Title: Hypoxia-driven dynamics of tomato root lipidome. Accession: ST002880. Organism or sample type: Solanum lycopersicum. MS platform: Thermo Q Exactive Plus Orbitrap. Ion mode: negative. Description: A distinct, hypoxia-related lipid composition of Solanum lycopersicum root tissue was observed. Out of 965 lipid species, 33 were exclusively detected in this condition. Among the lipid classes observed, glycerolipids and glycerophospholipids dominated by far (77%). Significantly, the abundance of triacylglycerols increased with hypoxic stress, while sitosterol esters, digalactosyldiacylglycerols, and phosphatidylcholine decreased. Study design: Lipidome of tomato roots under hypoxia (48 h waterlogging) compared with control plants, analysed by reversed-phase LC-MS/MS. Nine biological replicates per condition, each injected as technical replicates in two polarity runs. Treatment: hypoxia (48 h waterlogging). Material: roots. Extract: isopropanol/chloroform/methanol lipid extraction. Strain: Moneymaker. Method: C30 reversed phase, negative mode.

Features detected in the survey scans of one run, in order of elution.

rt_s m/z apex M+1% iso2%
1590 243.853 1.5e5 - -
1590 189.888 1.4e5 - -
1590 320.060 1.1e5 - -
1590 293.049 1.0e5 - -
1590 144.027 9.0e4 - -
1590 250.847 7.3e4 - -
1590 170.943 6.7e4 - -
1590 144.865 5.4e4 - -
1592 219.878 5.4e5 - -
1592 239.060 4.5e5 - -
1592 190.888 3.5e5 - -
1592 221.878 3.3e5 - -
1592 313.079 3.1e5 - -
1592 165.040 2.4e5 - -
1592 223.028 2.1e5 - -
1595 913.715 4.5e5 47 -
1597 901.715 1.4e5 - -
1598 112.987 1.5e5 - -
1598 197.807 1.3e5 - -
1598 211.850 1.2e5 - -
1598 195.810 8.3e4 - -
1598 199.804 5.5e4 - -
1600 643.179 6.8e4 57 -
1600 336.856 6.5e4 - -
1601 112.981 2.1e5 - -
1601 407.169 1.7e5 - -
1601 112.998 9.5e4 - -
1603 114.933 1.8e5 - -
1603 113.024 1.7e5 - -
1605 134.893 3.6e5 - -
1605 239.060 2.4e5 - -
1605 209.849 2.1e5 - -
1605 313.079 1.7e5 - -
1605 165.040 1.7e5 - -
1605 214.851 1.3e5 - -
1605 136.890 1.2e5 - -
1606 927.730 2.5e5 64 20
1608 112.945 2.0e5 - -
1611 915.730 2.7e5 74 -
1611 111.007 6.9e4 - -
1613 112.981 2.0e5 - -
1614 271.016 3.2e5 - -
1616 313.079 1.5e5 - -
1616 165.040 1.4e5 - -
1618 112.980 2.0e5 - -
1621 188.887 2.3e5 - -
1621 167.833 1.2e5 - -
1621 158.892 1.0e5 - -
1621 144.027 9.4e4 - -
1621 129.975 7.5e4 - -
1621 397.889 7.4e4 - -
1623 163.839 4.2e5 - -
1623 154.973 4.1e5 - -
1623 165.836 4.1e5 - -
1623 170.832 4.0e5 - -
1623 195.024 3.6e5 - -
1623 168.835 2.7e5 - -
1623 172.829 2.2e5 - -
1623 241.856 2.2e5 - -
1623 264.935 2.1e5 - -
1623 156.894 2.0e5 - -
1623 173.868 1.6e5 - -
1623 129.878 1.3e5 - -
1623 243.854 1.3e5 - -
1623 293.049 1.2e5 - -
1623 320.060 1.1e5 - -
1623 175.865 9.1e4 - -
1623 127.036 8.5e4 - -
1623 131.875 8.2e4 - -
1623 192.856 8.1e4 - -
1623 174.828 7.4e4 - -
1623 170.943 7.3e4 - -
1626 239.060 4.6e5 - -
1626 313.079 3.4e5 - -
1626 165.040 2.7e5 - -
1626 223.028 1.7e5 - -
1626 240.059 6.0e4 - -
1631 915.730 4.7e5 62 -
1632 643.179 5.9e4 - -
1634 112.946 1.7e5 - -
1634 929.746 1.6e5 68 -
1636 145.050 4.5e5 - -
1636 239.060 3.1e5 - -
1636 313.079 2.2e5 - -
1636 165.040 2.2e5 - -
1636 223.028 1.1e5 - -
1637 154.014 9.0e4 - -
1640 941.745 5.4e5 78 24
1640 112.980 2.1e5 - -
1640 112.998 9.5e4 - -
1642 929.746 2.2e5 73 -
1645 271.016 4.8e5 - -
1645 210.916 7.6e4 - -
1645 336.856 5.9e4 - -
1649 112.945 1.4e5 - -
1650 929.746 3.1e5 61 20
1650 248.849 1.7e5 - -
1650 264.935 1.3e5 - -
1650 250.847 9.9e4 - -
1652 239.060 3.7e5 - -
1652 313.079 3.1e5 - -
1652 165.040 2.2e5 - -
1652 223.028 1.7e5 - -
1652 359.084 7.3e4 - -
1652 240.059 5.3e4 - -
1660 165.040 1.6e5 - -
1660 246.852 1.4e5 - -
1662 384.935 1.1e5 - -
1665 112.944 1.4e5 - -
1668 112.998 8.3e4 - -
1673 957.777 5.3e5 63 -
1673 157.900 9.6e4 - -
1673 193.879 9.3e4 - -
1679 321.870 5.9e4 - -
1683 113.023 2.9e5 - -
1684 112.980 1.9e5 - -
1684 158.892 9.3e4 - -
1684 248.974 6.7e4 - -
1686 983.792 2.1e5 71 -
1691 319.873 1.9e5 - -
1691 228.906 1.7e5 - -
1694 112.980 2.4e5 - -
1696 198.880 6.0e4 - -
1697 112.998 9.8e4 - -
1701 598.191 7.7e4 - -
1701 190.880 7.5e4 - -
1701 195.879 5.2e4 - -
1702 997.808 2.1e5 59 20
1705 985.808 2.6e5 75 25
1707 112.980 2.3e5 - -
1707 146.923 1.0e5 - -
1709 112.946 2.0e5 - -
1709 158.892 9.1e4 - -
1710 112.998 9.6e4 - -
1712 213.910 1.2e5 - -
1714 294.950 2.1e5 16 -
1714 196.878 1.2e5 - -
1714 234.924 6.7e4 - -
1714 753.714 6.7e4 - -
1714 194.883 5.7e4 - -
1715 280.898 3.0e5 - -
1715 314.097 1.1e5 - -
1715 248.831 6.0e4 - -
1717 320.060 1.1e5 - -
1717 248.974 9.8e4 - -
1718 227.982 1.6e5 - -
1720 286.027 9.0e4 - -
1722 146.922 8.3e4 - -
1722 249.085 5.9e4 - -
1727 112.945 2.0e5 - -
1727 127.039 1.4e5 - -
1727 477.162 9.4e4 - -
1727 164.888 7.1e4 - -
1727 162.887 5.8e4 - -
1728 355.074 7.8e4 - -
1728 248.834 7.0e4 - -
1728 226.963 5.3e4 - -
1731 384.935 5.2e5 - -
1731 113.023 3.0e5 - -
1731 249.089 7.6e4 - -
1731 478.163 6.6e4 - -
1733 250.965 1.4e5 - -
1733 112.998 1.2e5 - -
1733 520.910 7.1e4 - -
1735 285.032 8.2e4 - -
1738 195.024 6.0e5 - -
1738 144.027 2.0e5 - -
1738 248.971 7.6e4 - -
1740 264.935 2.6e5 - -
1740 146.965 1.8e5 - -
1740 293.049 1.1e5 - -
1741 479.161 1.6e5 - -
1743 255.822 1.5e5 - -
1748 113.023 2.9e5 - -
1748 170.943 2.1e5 - -
1748 162.841 5.6e4 - -
1749 287.866 3.7e5 - -
1749 257.819 1.6e5 - -
1749 129.975 9.7e4 - -
1749 127.036 9.3e4 - -
1749 249.087 7.1e4 - -
1749 172.940 7.1e4 - -
1749 103.975 6.7e4 - -
1751 112.980 2.3e5 - -
1751 248.947 9.3e4 - -
1751 194.878 8.1e4 - -
1751 519.172 7.1e4 - -
1751 260.878 5.9e4 - -
1753 481.162 1.8e5 - -
1753 128.034 9.1e4 - -
1753 255.876 8.9e4 - -
1756 288.865 4.3e5 - -
1756 292.868 2.4e5 - -
1756 225.061 1.4e5 - -
1756 272.020 6.9e4 - -
1759 290.866 5.4e5 - -
1761 177.859 1.7e5 - -
1761 252.877 9.5e4 - -
1761 112.972 5.4e4 - -
1762 113.024 1.2e5 - -
1762 182.856 8.4e4 - -
1762 480.164 8.4e4 - -
1762 146.922 5.6e4 - -
1764 286.866 2.0e5 - -
1764 165.055 5.5e4 - -
1765 211.850 2.6e5 - -
1765 258.876 1.4e5 - -
1765 257.876 5.6e4 - -
1767 259.816 7.1e4 - -
1770 289.866 2.5e5 - -
1770 213.847 1.1e5 - -
1770 248.832 6.3e4 - -
1774 174.860 1.7e5 - -
1775 284.867 3.5e5 - -
1775 112.980 2.1e5 - -
1775 216.848 1.1e5 - -
1775 211.846 9.0e4 - -
1775 254.875 5.3e4 - -
1778 209.849 5.2e5 - -
1780 214.846 2.6e5 - -
1780 112.998 9.5e4 - -
1783 112.945 1.9e5 - -
1783 256.875 8.6e4 - -
1785 206.850 4.3e5 - -
1785 180.859 2.3e5 - -
1785 112.980 2.1e5 - -
1785 439.416 7.3e4 - -
1787 112.981 2.1e5 - -
1787 212.845 1.0e5 - -
1788 214.851 3.2e5 - -
1788 178.858 1.8e5 - -
1788 495.479 6.4e4 - -
1788 339.254 5.6e4 - -
1791 210.848 4.7e5 - -
1791 369.194 7.2e4 - -
1793 182.861 9.2e4 - -
1793 339.200 5.2e4 - -
1795 208.061 5.8e4 - -
1795 115.002 5.8e4 - -
1796 416.228 2.3e5 - -
1798 208.848 3.9e5 - -
1800 194.853 5.8e4 - -
1801 137.034 7.7e4 - -
1803 313.239 2.4e5 - -
1803 112.946 1.8e5 - -
1804 509.494 5.9e4 - -
1804 190.855 5.6e4 - -
1806 162.838 1.6e5 - -
1806 179.859 9.9e4 - -
1806 417.230 5.3e4 - -
1808 112.998 8.6e4 - -
1808 311.169 7.9e4 - -
1809 453.432 7.8e4 29 -
1811 113.023 2.1e5 - -
1811 176.858 1.1e5 - -
1811 139.006 7.9e4 - -
1811 339.254 5.7e4 - -
1811 210.077 5.3e4 - -
1813 180.855 5.2e4 - -
1814 112.946 1.9e5 - -
1816 119.946 8.1e4 - -
1816 425.400 5.3e4 - -
1817 181.837 4.5e5 - -
1817 481.463 7.8e4 - -
1819 422.186 7.1e4 - -
1819 372.227 6.7e4 - -
1819 397.369 5.9e4 - -
1821 314.242 5.9e4 - -
1821 179.856 5.5e4 - -
1822 112.998 8.0e4 - -
1824 371.225 4.2e5 - -
1824 325.185 6.2e4 - -
1826 300.920 7.3e4 - -
1826 233.166 7.3e4 - -
1827 193.815 2.8e5 - -
1827 467.447 8.4e4 - -
1827 196.854 8.0e4 - -
1827 369.243 7.3e4 - -
1827 166.050 7.1e4 - -
1827 200.805 6.7e4 - -
1829 162.838 2.0e5 - -
1829 124.990 1.3e5 - -
1830 157.050 1.6e5 - -
1830 193.854 7.8e4 - -
1830 164.835 7.1e4 - -
1832 241.758 6.8e4 - -
1832 311.223 6.2e4 - -
1834 395.166 1.4e5 - -
1835 112.998 8.1e4 - -
1835 193.086 6.0e4 - -
1837 220.814 2.6e5 - -
1837 295.182 9.0e4 - -
1837 163.112 7.5e4 - -
1837 222.044 5.7e4 - -
1838 201.801 5.7e5 - -
1838 203.799 5.7e4 - -
1838 499.364 5.2e4 - -
1840 198.808 1.4e5 - -
1842 112.945 2.0e5 - -
1842 183.834 1.7e5 - -
1842 165.018 1.1e5 - -
1843 299.919 5.2e5 - -
1843 179.840 5.0e5 - -
1843 384.263 2.9e5 - -
1845 397.163 9.5e4 - -
1845 386.209 8.3e4 - -
1847 121.028 3.6e5 11 -
1847 277.821 2.0e5 - -
1847 341.240 1.5e5 - -
1850 162.019 1.6e5 19 -
1850 223.046 1.2e5 - -
1850 360.193 9.0e4 - -
1850 112.998 8.7e4 - -
1850 259.854 5.5e4 - -
1851 160.841 2.3e5 - -
1851 158.892 6.7e4 - -
1851 112.972 6.4e4 - -
1855 361.187 1.2e5 - -
1855 222.811 9.5e4 - -
1855 193.035 7.6e4 - -
1855 215.092 6.7e4 - -
1856 218.817 2.9e5 - -
1858 359.190 3.5e5 - -
1858 242.082 9.3e4 - -
1859 112.998 7.6e4 - -
1859 271.832 6.2e4 - -
1859 265.148 6.1e4 - -
1863 112.980 2.6e5 - -
1864 158.892 8.4e4 - -
1868 257.857 7.6e4 - -
1871 112.998 8.2e4 - -
1872 239.067 1.1e5 - -
1874 158.892 7.5e4 - -
1876 112.991 5.4e4 - -
1877 138.018 4.4e5 - -
1881 116.920 2.7e5 - -
1881 189.920 8.2e4 - -
1882 112.998 9.7e4 - -
1884 232.986 2.5e5 - -
1884 321.814 7.3e4 - -
1885 113.023 3.2e5 - -
1885 112.981 2.4e5 - -
1885 112.980 2.3e5 - -
1889 158.892 7.9e4 - -
1894 367.907 1.9e5 - -
1900 459.291 6.4e4 - -
1902 112.998 9.7e4 - -
1903 138.018 4.6e5 - -
1903 112.980 2.4e5 - -
1903 527.874 6.0e4 - -
1910 413.897 1.1e5 32 -
1910 158.892 8.9e4 - -
1910 197.081 7.3e4 - -
1911 112.981 2.5e5 - -
1913 299.866 5.3e4 - -
1919 158.892 7.2e4 - -
1919 427.285 5.4e4 - -
1921 194.082 3.5e5 - -
1921 152.034 1.6e5 - -
1921 309.207 9.8e4 - -
1923 112.945 2.4e5 - -
1923 527.467 6.2e4 - -
1928 483.196 7.0e4 40 -
1931 112.946 2.0e5 - -
1932 158.892 8.6e4 - -
1934 112.980 2.4e5 - -
1941 112.973 6.3e4 - -
1947 385.266 5.7e4 - -
1949 158.892 9.5e4 - -
1957 113.024 1.6e5 - -
1957 112.998 9.2e4 - -
1960 103.039 2.5e5 - -
1960 212.845 6.6e4 - -
1960 112.972 5.5e4 - -
1962 112.980 2.7e5 - -
1962 368.962 9.8e4 - -
1967 407.169 2.4e5 - -
1967 158.892 1.0e5 - -
1976 112.946 2.5e5 - -
1978 112.981 2.9e5 - -
1978 129.018 2.6e5 - -
1978 209.833 8.3e4 - -
1978 208.142 6.5e4 - -
1978 283.192 5.2e4 - -
1979 112.998 7.6e4 - -
1981 112.945 2.4e5 - -
1984 112.981 3.0e5 - -
1986 408.172 5.9e4 - -
1988 138.018 4.4e5 - -
1989 177.040 7.1e4 - -
1991 112.972 5.3e4 - -
1999 113.024 2.7e5 - -
2002 112.980 2.9e5 - -
2004 345.909 5.2e4 - -
2007 294.179 7.7e4 - -
2007 163.003 6.9e4 - -
2009 112.998 1.0e5 - -
2010 100.945 7.1e4 - -
2014 207.836 1.9e5 - -
2022 211.846 5.2e4 - -
